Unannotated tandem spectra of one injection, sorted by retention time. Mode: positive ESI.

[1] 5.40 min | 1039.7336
strong (>30%): 1039.7328
medium (5-30%): 174.1275 347.2478 387.2786 520.3692 560.4001 693.4827
weak (<5%): 307.2181 480.3339 866.6107 1024.7051

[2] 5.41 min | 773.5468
strong (>30%): 387.2776 600.4305 773.5504
medium (5-30%): 427.3108 560.4017
weak (<5%): 184.0734 601.5112

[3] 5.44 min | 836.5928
strong (>30%): 778.5392
medium (5-30%): 184.0728 836.5927

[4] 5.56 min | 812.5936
strong (>30%): 627.5260 754.5392
medium (5-30%): 184.0726 625.5192 626.5208

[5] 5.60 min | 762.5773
strong (>30%): 621.4885 704.5236
medium (5-30%): 184.0727 337.2737 577.5117

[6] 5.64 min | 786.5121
strong (>30%): 601.5202 645.4898 786.5184
weak (<5%): 359.2589

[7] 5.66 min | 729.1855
strong (>30%): 184.0728 727.5010
medium (5-30%): 146.9825 185.0752 429.1730 476.3028 547.4648 547.4899 548.4712 580.3619 667.4241 704.5219 705.5170 705.5463 726.4825 726.5118 727.4654
weak (<5%): 727.5317

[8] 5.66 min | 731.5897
strong (>30%): 184.0719 185.0742
medium (5-30%): 124.9991 184.8561 184.9603 495.3283 729.2144
weak (<5%): 86.0969 477.3167 494.3241 548.4760

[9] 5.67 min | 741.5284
strong (>30%): 730.5395
medium (5-30%): 184.0729 552.5077 569.4551 600.5031 693.4472 731.5471 741.5292

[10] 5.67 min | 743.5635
strong (>30%): 743.5591
medium (5-30%): 184.0722 602.4884
weak (<5%): 291.2301 347.2531 547.4688 601.4700 601.4976 725.5667 726.5129 730.5663 731.5412 732.5442 733.5540

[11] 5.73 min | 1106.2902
strong (>30%): 730.5400 752.5200 1106.2938
medium (5-30%): 693.4348 731.5446 753.5143
weak (<5%): 184.0744 577.5397 753.5535

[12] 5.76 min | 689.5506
strong (>30%): 548.4750
medium (5-30%): 547.4724
weak (<5%): 237.2217

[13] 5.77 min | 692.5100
strong (>30%): 551.4835 692.5094
medium (5-30%): 184.0726 549.4794 550.4823
weak (<5%): 548.4762

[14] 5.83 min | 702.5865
strong (>30%): 184.0726
medium (5-30%): 185.0756 684.5518
weak (<5%): 124.9986

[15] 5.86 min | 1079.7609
strong (>30%): 560.3994 1079.7668
medium (5-30%): 387.2794
weak (<5%): 733.5229 906.6409

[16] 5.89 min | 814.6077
strong (>30%): 756.5548
medium (5-30%): 184.0725 629.5417 814.6022

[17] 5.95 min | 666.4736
strong (>30%): 666.4769
medium (5-30%): 121.0624 201.0187 551.4979 586.5323 649.4397
weak (<5%): 586.5009 649.3824 649.5191

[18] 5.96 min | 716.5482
strong (>30%): 575.4940
medium (5-30%): 573.4882 574.4921

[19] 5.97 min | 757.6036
strong (>30%): 184.0726 185.0750
medium (5-30%): 124.9996 755.1478
weak (<5%): 86.0971

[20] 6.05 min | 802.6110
strong (>30%): 744.5558
medium (5-30%): 184.0729 603.5311 619.4727 743.4662

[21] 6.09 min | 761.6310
strong (>30%): 703.5756
medium (5-30%): 184.0724
weak (<5%): 576.5040

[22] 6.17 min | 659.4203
strong (>30%): 206.1882 500.4812 518.4942 641.5075
medium (5-30%): 641.4819
weak (<5%): 336.3245

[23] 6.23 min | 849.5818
strong (>30%): 589.5561 849.5901
medium (5-30%): 732.5512
weak (<5%): 734.5532

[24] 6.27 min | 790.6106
strong (>30%): 732.5541
medium (5-30%): 184.0723 605.5416 649.5134

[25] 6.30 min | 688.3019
strong (>30%): 529.5164 547.4715 547.5290
medium (5-30%): 546.5300 670.5438
weak (<5%): 235.2262 528.5113 627.4930

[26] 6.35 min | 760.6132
strong (>30%): 184.0723 185.0753 186.0770
medium (5-30%): 124.9996 758.1539

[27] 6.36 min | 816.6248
strong (>30%): 758.5701
medium (5-30%): 184.0729 816.6232

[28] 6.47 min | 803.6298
strong (>30%): 575.5020 716.5231 803.6254
medium (5-30%): 758.5748
weak (<5%): 576.5137 745.5453

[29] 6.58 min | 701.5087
strong (>30%): 137.0595 184.0724 560.5291 667.4626 684.4901
medium (5-30%): 217.0140 538.4951 587.4966 666.5383 683.5554
weak (<5%): 542.5157

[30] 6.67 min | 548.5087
strong (>30%): 206.1905 530.4976
medium (5-30%): 336.3262
weak (<5%): 208.2074 518.4922

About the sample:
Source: Aedes albopictus
Treatment: long day photoperiod (16h light:8h dark), non-diapause
Time: 11 days post-oviposition
Method: QTOF positive mode
Material: eggs
Data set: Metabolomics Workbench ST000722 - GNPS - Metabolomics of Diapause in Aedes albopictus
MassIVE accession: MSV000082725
